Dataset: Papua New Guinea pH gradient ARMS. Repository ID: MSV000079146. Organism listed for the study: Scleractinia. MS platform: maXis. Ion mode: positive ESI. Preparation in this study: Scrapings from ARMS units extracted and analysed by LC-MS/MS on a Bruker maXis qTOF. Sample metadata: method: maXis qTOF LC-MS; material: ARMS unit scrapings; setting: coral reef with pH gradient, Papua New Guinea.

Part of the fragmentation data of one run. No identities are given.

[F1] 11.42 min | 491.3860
strong (>30%): 226.980 265.259 140.051 135.019 239.187 242.951 240.948 489.377 216.946 334.891

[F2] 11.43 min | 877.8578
strong (>30%): 226.982 875.640 362.971 430.976 498.971
medium (5-30%): 158.985 473.005 540.962 404.972 469.983

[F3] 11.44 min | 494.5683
strong (>30%): 158.987 226.978 425.219 334.271 318.846 200.982 254.317 358.188 341.331 107.983

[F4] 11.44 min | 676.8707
strong (>30%): 265.995 336.971 404.969 226.979 430.973
medium (5-30%): 472.967 640.533 401.995 673.647 363.981

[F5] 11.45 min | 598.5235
strong (>30%): 226.983
medium (5-30%): 158.985 362.977 430.967 596.689 123.958 294.978 568.464 121.111 378.993

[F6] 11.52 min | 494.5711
strong (>30%): 494.564
medium (5-30%): 226.949 158.962 363.837 216.912 249.182 268.310 265.971 245.115 271.308

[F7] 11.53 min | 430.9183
strong (>30%): 158.970 226.961
medium (5-30%): 90.982 159.978 429.341 237.123 309.295 310.932 202.256 289.229

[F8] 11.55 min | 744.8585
strong (>30%): 226.963 472.926 430.943 540.922 265.973
medium (5-30%): 471.946 336.948 404.940 583.912 362.943

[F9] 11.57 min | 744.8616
strong (>30%): 472.976 226.984
medium (5-30%): 677.655 336.978 430.978 469.997 265.996 406.975 720.012 401.993

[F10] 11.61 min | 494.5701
strong (>30%): 153.055 492.334 435.289 271.914 242.299 289.186 294.952 158.971 321.206 345.016

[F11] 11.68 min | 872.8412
strong (>30%): 226.991 567.010 158.992 362.979 430.992
medium (5-30%): 498.985 832.410 605.991 869.664 309.187

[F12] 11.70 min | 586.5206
strong (>30%): 586.517 226.952
medium (5-30%): 265.957 200.951 129.983 158.962 336.923 243.942 421.912 174.948

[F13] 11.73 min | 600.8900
strong (>30%): 226.949 430.912 362.924
medium (5-30%): 498.891 158.962 432.937 159.973 431.948 255.208 363.016

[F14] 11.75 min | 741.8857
strong (>30%): 226.970 265.983 200.962 336.947 362.957 158.973 401.966
medium (5-30%): 430.946 379.949 446.932

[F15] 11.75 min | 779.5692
strong (>30%): 226.965 158.976 362.955
medium (5-30%): 523.367 127.043 634.907 497.358 203.061 378.916 652.921

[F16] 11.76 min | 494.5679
strong (>30%): 462.127 203.036 230.137 158.975 242.297 231.064 423.284 357.176 479.574 233.072

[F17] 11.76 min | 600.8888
strong (>30%): 226.967 362.951 430.949
medium (5-30%): 158.973 498.938 501.927 242.952 308.266 462.072 90.984

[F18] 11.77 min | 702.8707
strong (>30%): 227.008
medium (5-30%): 363.017 431.022 295.013 159.003 228.010
weak (<5%): 364.029 571.002 229.010 567.042

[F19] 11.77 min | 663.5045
strong (>30%): 227.006 351.316 407.349 135.036 363.022
medium (5-30%): 447.013 313.347 408.492 559.958 337.016

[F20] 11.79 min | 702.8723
strong (>30%): 227.027
medium (5-30%): 363.049 295.038 431.058 159.016 364.054 228.030
weak (<5%): 499.070 311.212 427.195

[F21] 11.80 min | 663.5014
strong (>30%): 227.025 266.056 385.407 159.014 351.352 455.757 661.795 408.407 216.995 228.027

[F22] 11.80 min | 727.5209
strong (>30%): 725.790 663.724 431.059 159.019 685.670 227.030 641.690 686.673
medium (5-30%): 193.138 522.765

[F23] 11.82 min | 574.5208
strong (>30%): 227.027 159.014 380.059 244.025 236.173 309.239 201.012 107.119 130.028 266.050

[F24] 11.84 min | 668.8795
strong (>30%): 363.049 227.028 431.063 499.081 567.081
medium (5-30%): 159.015 666.747 295.045 266.054 227.065

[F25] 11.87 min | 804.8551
strong (>30%): 431.061 227.029 159.017 363.050 567.128
medium (5-30%): 703.112 522.776 567.089 771.113 635.094

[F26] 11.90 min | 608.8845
strong (>30%): 201.021 227.030 337.044
medium (5-30%): 200.131 513.108 577.037 266.058 379.043 269.055 269.031

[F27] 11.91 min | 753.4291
strong (>30%): 685.680 686.685
medium (5-30%): 227.033 711.624 709.635 201.017 337.041 687.680 334.067 530.634

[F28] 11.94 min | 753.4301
strong (>30%): 685.646 686.648
medium (5-30%): 227.022 431.049 710.596 402.068 687.643 709.592 688.646 711.603

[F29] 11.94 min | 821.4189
strong (>30%): 685.645 686.651 227.020 431.044
medium (5-30%): 363.041 161.156 819.869 687.661 801.107 264.197

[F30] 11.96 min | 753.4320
strong (>30%): 685.589 226.996 686.586 709.534
medium (5-30%): 710.557 130.016 712.527 687.599 431.006 470.035

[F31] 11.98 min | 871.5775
strong (>30%): 226.980
medium (5-30%): 634.961 498.967 702.943 158.985 566.955 702.979 430.964 593.344 869.792

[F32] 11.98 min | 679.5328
strong (>30%): 200.978 226.980 268.962 677.633
medium (5-30%): 179.994 203.021 613.560 509.427 289.195 381.330

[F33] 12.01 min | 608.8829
strong (>30%): 226.960 200.959 336.939 265.970 337.939
medium (5-30%): 606.579 404.928 268.951 401.953 406.972

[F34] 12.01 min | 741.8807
strong (>30%): 265.973 226.959 336.938 498.934 158.972 401.951 404.929
medium (5-30%): 430.926 333.968 221.983

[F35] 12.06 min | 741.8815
strong (>30%): 226.949 265.958 200.947 362.923 336.924 472.893
medium (5-30%): 401.936 129.984 294.940 244.936

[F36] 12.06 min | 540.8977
strong (>30%): 200.949 129.985 201.951 538.586 158.963
medium (5-30%): 239.959 325.268 290.182 295.149 242.191

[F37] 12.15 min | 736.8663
strong (>30%): 226.954 362.931 430.918 158.963 634.882
medium (5-30%): 567.905 566.901 498.905 362.996 366.173

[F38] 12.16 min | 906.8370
strong (>30%): 430.920 362.933 226.954 498.906 566.904
medium (5-30%): 634.882 363.939 294.939 499.912 567.894

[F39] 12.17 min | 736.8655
strong (>30%): 226.953 430.916 566.902 666.520 158.968
medium (5-30%): 362.936 665.533 498.921 634.881 671.634

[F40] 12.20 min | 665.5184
strong (>30%): 226.967 383.290 420.913 663.813
medium (5-30%): 362.950 264.277 135.008 430.951 227.972 337.960

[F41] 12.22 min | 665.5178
strong (>30%): 226.992 158.994
medium (5-30%): 362.986 430.986 283.327 357.193 662.707 495.343 197.117 292.285

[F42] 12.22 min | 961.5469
strong (>30%): 893.727 226.990 894.736 158.994 362.995 430.997
medium (5-30%): 916.705 615.377 895.723 145.984

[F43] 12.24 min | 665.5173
strong (>30%): 227.018 363.033
medium (5-30%): 130.025 327.330 499.048 244.018 201.018 228.015 157.144 159.010

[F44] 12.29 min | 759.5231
strong (>30%): 691.587 692.587 226.967 362.958 693.601
medium (5-30%): 336.947 695.605 352.924 294.974 420.929

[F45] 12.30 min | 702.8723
strong (>30%): 226.988
medium (5-30%): 362.986 294.984 158.990 430.988
weak (<5%): 227.992 498.985 566.982 313.321 634.989

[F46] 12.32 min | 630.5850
strong (>30%): 226.989
medium (5-30%): 362.991 352.953 158.992 430.983 216.959 493.473 260.212 288.194 561.438

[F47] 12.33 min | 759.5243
strong (>30%): 691.749 227.022 692.744 431.058 363.042
medium (5-30%): 693.747 421.023 353.009 266.048 689.748

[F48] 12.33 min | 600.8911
strong (>30%): 227.023 363.045
medium (5-30%): 159.012 431.046 295.027 567.078 228.028 567.046 454.221 598.595

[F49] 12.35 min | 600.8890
strong (>30%): 227.015 363.031 431.041
medium (5-30%): 159.011 499.043 565.594 159.173 463.000 166.190 564.586

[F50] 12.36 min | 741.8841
strong (>30%): 227.016 201.008 266.037 295.011 402.056
medium (5-30%): 567.072 269.048 242.997 244.002 363.027

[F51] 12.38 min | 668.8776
strong (>30%): 227.009 431.023
medium (5-30%): 363.018 567.026 159.003 499.035 432.035 500.032 341.046 380.005

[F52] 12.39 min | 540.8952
strong (>30%): 201.003
medium (5-30%): 227.009 203.078 337.013 161.013 538.731 242.992 133.017 223.014 159.003

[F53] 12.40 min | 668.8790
strong (>30%): 227.003 567.025 363.007 499.009 431.015
medium (5-30%): 635.021 158.999 295.002 365.042 665.651

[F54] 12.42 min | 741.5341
strong (>30%): 266.012 226.993 363.000 402.010 336.990 655.623 470.014 541.005 670.746 498.989

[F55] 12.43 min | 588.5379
strong (>30%): 226.993 266.010 243.996 230.106 337.019 136.144 159.010 362.995 583.776
medium (5-30%): 130.012

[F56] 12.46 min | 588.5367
strong (>30%): 226.986 336.986 257.011 267.015 121.010 336.327 387.245 314.323 158.983 331.316

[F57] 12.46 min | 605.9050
strong (>30%): 266.003 226.985 200.984 158.990 336.986
medium (5-30%): 130.008 242.968 603.526 515.982 222.003

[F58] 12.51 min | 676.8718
strong (>30%): 226.977 362.971 336.967 265.997 405.984 472.961 430.963 515.952 540.957
medium (5-30%): 404.964

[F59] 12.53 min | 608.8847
strong (>30%): 200.970 226.970
medium (5-30%): 265.982 174.956 242.952 268.966 244.946 200.005 232.074 230.954

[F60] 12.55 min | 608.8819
strong (>30%): 336.954 226.964
medium (5-30%): 265.980 200.963 362.953 404.946 446.932 272.008 364.959 469.963
